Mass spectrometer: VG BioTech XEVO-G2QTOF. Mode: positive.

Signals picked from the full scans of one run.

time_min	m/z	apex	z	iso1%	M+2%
3.27	420.186	9.5e3	1	18	-
3.27	295.103	6.1e3	1	14	-
3.27	448.218	3.8e3	-	-	-
3.27	259.081	2.4e3	-	-	-
3.28	265.092	2.1e3	-	-	-
3.28	441.116	9.1e3	1	19	10
3.28	325.139	4.9e3	1	20	-
3.30	1040.417	9.7e3	1	48	40
3.31	638.264	2.6e4	1	34	-
3.31	620.253	1.3e4	1	33	-
3.31	626.300	4.4e3	-	-	-
3.32	640.278	2.1e4	-	-	-
3.32	608.290	5.4e3	1	35	-
3.32	623.270	2.6e3	-	-	-
3.32	622.266	6.8e3	-	-	-
3.32	641.281	6.5e3	1	34	10
3.34	207.065	2.1e3	-	-	-
3.34	178.058	2.4e3	-	-	-
3.35	177.054	1.9e4	-	-	-
3.35	195.065	9.4e3	-	-	-
3.36	191.143	2.3e3	-	-	-
3.36	175.148	6.4e3	1	14	-
3.36	197.117	2.0e3	-	-	-
3.36	173.132	3.0e3	-	-	-
3.36	307.093	2.0e3	-	-	-
3.36	389.158	2.4e3	1	15	9
3.37	627.282	2.6e3	1	24	-
3.38	1012.493	4.0e3	-	-	-
3.38	627.290	2.9e3	1	22	-
3.38	422.200	7.4e3	1	25	-
3.38	624.286	1.0e5	1	36	14
3.38	1013.496	2.1e3	-	-	-
3.38	606.275	5.5e4	1	35	13
3.39	978.369	2.6e3	1	53	15
3.39	978.394	2.4e3	1	49	-
3.40	209.154	1.0e4	1	15	-
3.40	163.039	7.9e3	-	-	-
3.43	627.157	5.2e3	1	33	-
3.43	319.046	3.7e3	1	15	-
3.43	147.044	2.6e3	-	-	-
3.43	642.296	2.6e3	1	32	16
3.45	240.160	2.5e3	-	-	-
3.45	425.154	3.1e3	-	-	-
3.45	508.181	2.4e3	-	-	-
3.45	791.207	2.1e3	-	-	-
3.46	369.191	3.3e3	1	21	-
3.46	432.259	3.0e3	-	-	-
3.46	113.059	2.0e3	-	-	-
3.47	135.116	3.2e3	1	14	-
3.47	451.158	1.9e3	-	-	-
3.47	161.132	4.7e3	1	16	-
3.47	207.138	8.0e4	1	15	-
3.47	225.149	6.4e3	-	-	-
3.47	387.201	1.2e4	1	21	-
3.47	189.127	8.5e3	-	-	-
3.47	425.157	6.0e3	-	-	-
3.47	179.143	2.1e3	1	13	-
3.47	149.096	6.8e3	1	14	-
3.47	163.111	4.6e3	-	-	-
3.48	165.127	2.1e3	-	-	-
3.48	209.152	3.2e3	-	-	-
3.50	753.326	7.4e3	-	-	-
3.51	754.330	3.0e3	1	47	11
3.52	147.043	3.4e3	1	14	-
3.53	197.117	8.8e3	1	14	2
3.53	235.180	5.1e4	1	16	1
3.54	608.287	3.9e3	1	38	12
3.55	626.299	3.1e4	1	34	11
3.55	624.281	3.2e3	1	30	-
3.55	359.170	3.1e3	1	20	-
3.55	624.287	2.9e3	-	-	-
3.56	175.148	1.9e3	-	-	-
3.58	627.320	2.1e3	-	-	-
3.59	485.106	3.5e3	1	25	-
3.60	640.281	3.4e3	1	27	25
3.60	401.160	3.6e3	-	-	-
3.63	191.143	2.1e3	-	-	-
3.67	177.054	1.1e4	1	12	-
3.67	181.086	2.0e3	-	-	-
3.69	501.188	2.2e3	-	-	-
3.70	434.205	2.3e3	-	-	-
3.71	455.134	2.1e3	-	-	-
3.72	519.200	2.3e3	-	-	-
3.73	209.154	4.0e3	1	13	-
3.76	933.268	1.8e4	1	44	14
3.77	433.148	1.1e4	1	19	-
3.77	395.195	2.0e3	-	-	-
3.77	224.165	9.4e3	-	-	-
3.77	427.146	2.1e3	-	-	-
3.77	295.103	8.4e3	-	-	-
3.77	259.082	3.3e3	1	16	-
3.77	263.150	3.0e3	-	-	-
3.78	412.218	1.2e4	-	-	-
3.78	440.250	5.5e3	-	-	-
3.78	395.192	2.3e3	-	-	-
3.78	163.060	2.0e3	-	-	-
3.78	265.093	3.0e3	-	-	-
3.79	413.222	2.4e3	1	22	-
3.80	147.044	2.1e3	-	-	-
3.81	934.289	2.3e3	-	-	-
